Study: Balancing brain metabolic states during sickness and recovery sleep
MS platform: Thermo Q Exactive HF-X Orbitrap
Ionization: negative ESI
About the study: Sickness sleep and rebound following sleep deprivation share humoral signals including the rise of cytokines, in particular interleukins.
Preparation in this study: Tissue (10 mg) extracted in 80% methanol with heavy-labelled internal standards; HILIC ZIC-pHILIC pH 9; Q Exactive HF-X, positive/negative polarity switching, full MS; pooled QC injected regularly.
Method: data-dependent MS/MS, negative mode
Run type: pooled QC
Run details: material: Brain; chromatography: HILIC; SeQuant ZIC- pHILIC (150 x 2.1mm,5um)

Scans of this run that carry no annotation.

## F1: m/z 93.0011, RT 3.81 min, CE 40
Product m/z;RA
93.0012;364
76.9875;500
74.9906;999
73.0113;490
65.0394;266

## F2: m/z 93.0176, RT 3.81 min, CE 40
Product m/z;RA
76.9875;659
74.9906;999
73.0113;487
65.0394;369

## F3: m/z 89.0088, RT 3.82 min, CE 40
Product m/z;RA
87.0083;520
71.0137;999
52.9046;425

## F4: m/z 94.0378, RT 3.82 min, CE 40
Product m/z;RA
94.0377;772
76.9699;999
66.0348;54

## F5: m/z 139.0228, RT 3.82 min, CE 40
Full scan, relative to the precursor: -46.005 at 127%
Product m/z;RA
139.0238;999
115.9206;345
113.9348;96
112.9377;92
111.9371;40
111.0088;90
109.0249;430
99.9256;41
94.9904;100
94.9812;45
78.9589;250

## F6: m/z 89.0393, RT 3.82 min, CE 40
Product m/z;RA
87.0086;880
71.0137;999

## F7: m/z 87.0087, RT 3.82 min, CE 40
Product m/z;RA
87.0084;999
78.9588;475
60.0296;174

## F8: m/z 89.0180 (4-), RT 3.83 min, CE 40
Product m/z;RA
352.2311;625
164.3905;624
158.7395;693
128.9126;634
96.9720;600
87.0086;999
79.6601;643
71.0138;912
69.9036;642

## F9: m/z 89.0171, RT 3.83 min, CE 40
Product m/z;RA
87.0088;999
71.0135;996
61.6460;690

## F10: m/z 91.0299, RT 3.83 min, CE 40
Product m/z;RA
91.0287;49
74.9907;999
59.9671;55

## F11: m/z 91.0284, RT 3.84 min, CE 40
Product m/z;RA
91.0288;46
74.9906;999
59.9671;54

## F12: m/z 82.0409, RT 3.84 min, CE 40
Product m/z;RA
82.0410;779
82.0298;999

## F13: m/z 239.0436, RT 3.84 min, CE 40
Product m/z;RA
239.0433;380
223.0284;367
194.9056;121
142.9250;48
126.0924;174
116.9283;172
85.0657;40
80.9746;999
78.9588;96
62.9639;150

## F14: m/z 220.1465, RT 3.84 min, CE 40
Product m/z;RA
220.1469;999
205.1232;283
202.8520;21
148.0527;74
55.0442;12
55.0389;16

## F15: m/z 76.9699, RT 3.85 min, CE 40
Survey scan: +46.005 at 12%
Product m/z;RA
76.9699;999
59.9851;34
59.9669;17

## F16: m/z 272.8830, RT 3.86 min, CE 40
Product m/z;RA
272.8830;298
116.9284;999
61.9882;159

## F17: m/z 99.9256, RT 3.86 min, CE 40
Product m/z;RA
99.9256;999
58.0295;183

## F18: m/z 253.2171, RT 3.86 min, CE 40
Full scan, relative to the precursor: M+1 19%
Product m/z;RA
253.2169;999
70.9244;26
66.9871;27

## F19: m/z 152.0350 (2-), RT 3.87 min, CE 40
Product m/z;RA
231.1023;13
189.1674;17
152.0347;999
137.0193;42
135.0316;23
132.8761;16
122.0374;318
118.9556;16
97.9796;15
92.0216;22
90.9231;17
80.9645;18
78.9587;26
74.0245;16
52.0189;19

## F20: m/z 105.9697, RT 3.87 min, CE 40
Product m/z;RA
78.9589;494
65.0144;107
64.0190;76
59.9963;999

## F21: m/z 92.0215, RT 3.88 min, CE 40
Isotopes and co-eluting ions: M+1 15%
Product m/z;RA
92.0210;149
75.9942;152
75.9901;999
74.9907;298
65.0143;136
60.9665;99
59.9669;46

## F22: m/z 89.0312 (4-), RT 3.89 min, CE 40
Product m/z;RA
231.5960;452
231.5742;530
221.2546;386
169.2648;408
163.0836;369
111.4373;414
97.6368;392
87.0086;629
82.4223;444
71.0136;999

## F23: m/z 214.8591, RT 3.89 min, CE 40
Product m/z;RA
214.8594;793
197.8564;999
126.9299;73
116.9283;439
114.9338;433

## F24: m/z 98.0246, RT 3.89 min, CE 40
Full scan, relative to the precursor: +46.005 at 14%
Product m/z;RA
98.0246;999
78.4755;32
70.0298;44

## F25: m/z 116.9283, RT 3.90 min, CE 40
Product m/z;RA
100.9258;999

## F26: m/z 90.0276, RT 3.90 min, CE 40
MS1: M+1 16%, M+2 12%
Product m/z;RA
90.0277;999
88.0116;22
74.9906;86
72.0171;38
70.9131;19
54.9179;17

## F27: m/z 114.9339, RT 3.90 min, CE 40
Product m/z;RA
114.9340;999
97.9312;222
97.0298;11
89.9831;9
71.0500;40

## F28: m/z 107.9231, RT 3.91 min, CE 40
Product m/z;RA
107.9230;47
100.9256;75
99.9257;999
90.9233;42

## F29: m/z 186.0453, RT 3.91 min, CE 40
Product m/z;RA
186.0456;999
166.2074;74
139.9318;190
125.0963;80
123.9959;65
115.0206;272
114.0243;781
99.9259;175
67.9122;62

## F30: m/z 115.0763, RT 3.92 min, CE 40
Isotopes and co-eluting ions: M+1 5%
Product m/z;RA
99.9257;999

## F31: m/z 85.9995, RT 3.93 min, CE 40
Product m/z;RA
86.0612;22
86.0327;19
86.0247;58
85.9995;999

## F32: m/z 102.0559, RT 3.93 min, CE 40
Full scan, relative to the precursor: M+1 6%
Product m/z;RA
102.0558;999
98.8976;46
73.0294;658
61.9883;42
57.9115;43

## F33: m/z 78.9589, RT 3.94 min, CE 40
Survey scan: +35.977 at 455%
Product m/z;RA
78.9589;999
63.9623;40

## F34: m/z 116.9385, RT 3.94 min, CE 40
Product m/z;RA
99.9257;999

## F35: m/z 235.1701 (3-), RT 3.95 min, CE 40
Product m/z;RA
235.1701;121
220.1468;999
208.8593;59
190.8485;244
178.1000;52
177.0917;48
61.9880;68

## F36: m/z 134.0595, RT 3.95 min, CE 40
Product m/z;RA
107.0361;999
92.0253;230

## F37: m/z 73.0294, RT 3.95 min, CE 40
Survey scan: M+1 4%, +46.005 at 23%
Product m/z;RA
73.0294;999
71.0136;12

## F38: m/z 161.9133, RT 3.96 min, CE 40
Product m/z;RA
161.9135;197
115.9206;999

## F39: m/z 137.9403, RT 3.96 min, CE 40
Product m/z;RA
137.9404;188
111.9373;393
108.0215;999

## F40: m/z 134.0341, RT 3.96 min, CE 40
Product m/z;RA
107.0362;999
92.0252;198

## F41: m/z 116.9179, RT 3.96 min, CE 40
Product m/z;RA
99.9257;999

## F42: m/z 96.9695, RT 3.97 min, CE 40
Product m/z;RA
96.9696;180
78.9669;192
78.9590;999

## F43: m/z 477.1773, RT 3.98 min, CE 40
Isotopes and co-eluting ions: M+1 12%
Product m/z;RA
166.0544;999
134.0474;478
129.9271;72
63.0628;65

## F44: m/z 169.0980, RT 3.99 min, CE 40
Product m/z;RA
169.0988;375
151.0069;137
150.9886;111
125.0971;444
94.9808;999
79.9572;407

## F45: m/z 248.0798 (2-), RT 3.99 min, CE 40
Product m/z;RA
248.0800;999
191.0090;60
187.7424;41
184.5038;173
184.0016;939
176.9933;58
79.9574;57
79.6982;47
72.7797;38
59.7701;44

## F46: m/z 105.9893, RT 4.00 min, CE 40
Product m/z;RA
105.9891;124
78.9589;573
65.0144;195
64.0191;147
59.9963;999

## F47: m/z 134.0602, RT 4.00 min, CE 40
Product m/z;RA
107.0362;999
92.0253;234

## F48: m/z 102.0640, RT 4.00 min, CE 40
Product m/z;RA
102.0638;713
100.0404;79
73.0294;999

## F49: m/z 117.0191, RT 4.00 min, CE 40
Product m/z;RA
99.9257;999

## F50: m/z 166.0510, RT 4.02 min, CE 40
Product m/z;RA
166.0542;999
80.9651;25
79.9573;543

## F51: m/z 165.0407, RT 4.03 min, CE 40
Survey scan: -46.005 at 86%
Product m/z;RA
165.0411;224
149.0094;999
121.0294;187
91.0223;40
80.9653;44
79.9573;737
74.9908;105

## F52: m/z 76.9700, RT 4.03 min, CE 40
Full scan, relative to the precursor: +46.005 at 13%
Product m/z;RA
76.9700;999
59.9850;33
59.9671;16

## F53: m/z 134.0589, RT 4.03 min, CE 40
Product m/z;RA
107.0362;999
92.0253;242

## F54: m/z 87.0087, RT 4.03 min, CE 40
Product m/z;RA
87.0089;661
78.9591;999

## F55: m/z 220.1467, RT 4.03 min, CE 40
Product m/z;RA
220.1467;999
205.1232;271
202.8501;22
148.0531;66
137.0247;16
55.0471;18
55.0442;14

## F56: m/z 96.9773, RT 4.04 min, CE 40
Product m/z;RA
96.9773;88
78.9666;206
78.9590;999

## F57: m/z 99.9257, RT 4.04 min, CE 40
Product m/z;RA
99.9257;999
60.0804;16
58.0296;173
55.9079;19

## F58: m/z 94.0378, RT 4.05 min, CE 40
Product m/z;RA
94.0379;748
76.9699;999
75.9903;46
66.0347;64

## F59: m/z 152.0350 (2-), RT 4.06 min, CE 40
Product m/z;RA
232.0822;15
152.0347;999
137.0193;51
124.0517;16
122.0374;242
106.9808;93
92.0220;21
90.9230;36
80.9647;45
79.9573;115
78.9587;16
74.0241;16
52.0187;18

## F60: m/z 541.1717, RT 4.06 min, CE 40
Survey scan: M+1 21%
Product m/z;RA
541.1711;106
406.1181;86
271.0628;100
134.0471;999
107.0358;44

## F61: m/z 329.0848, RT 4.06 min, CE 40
Product m/z;RA
304.2687;83
217.8838;72
192.2064;63
117.9284;656
116.9285;655
61.9881;999

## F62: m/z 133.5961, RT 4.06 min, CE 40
Product m/z;RA
107.0362;999
92.0252;181

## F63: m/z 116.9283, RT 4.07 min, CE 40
Product m/z;RA
100.9258;999

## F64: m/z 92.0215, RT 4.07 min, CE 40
Product m/z;RA
92.0255;160
92.0207;118
75.9942;146
75.9901;999
74.9907;375
65.0144;141
60.9664;88
59.9670;54

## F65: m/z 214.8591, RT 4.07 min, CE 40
Product m/z;RA
214.8594;587
197.8565;999
116.9285;321
114.9340;382

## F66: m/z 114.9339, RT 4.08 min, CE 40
Product m/z;RA
114.9340;999
97.9312;229
71.0501;41
71.0140;14
59.8966;10

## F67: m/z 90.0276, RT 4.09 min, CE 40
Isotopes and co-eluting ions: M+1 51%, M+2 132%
Product m/z;RA
90.0276;999
74.9906;506
63.2083;66

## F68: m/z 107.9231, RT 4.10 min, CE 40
Product m/z;RA
100.9259;97
99.9256;999

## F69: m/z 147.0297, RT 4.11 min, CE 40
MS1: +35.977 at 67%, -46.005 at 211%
Product m/z;RA
147.0282;999
87.0086;350
85.0293;290
59.9866;227

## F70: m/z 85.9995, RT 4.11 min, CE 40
Product m/z;RA
85.9995;999
67.9977;18

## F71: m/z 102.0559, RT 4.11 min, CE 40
Product m/z;RA
102.0556;999
73.0294;594
55.9260;43

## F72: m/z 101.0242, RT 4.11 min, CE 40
Product m/z;RA
101.0243;999
57.0341;750

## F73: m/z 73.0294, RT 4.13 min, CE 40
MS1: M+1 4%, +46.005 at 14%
Product m/z;RA
73.0294;999
71.0135;10

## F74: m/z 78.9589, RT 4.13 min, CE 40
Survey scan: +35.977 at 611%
Product m/z;RA
78.9589;999
63.9622;37
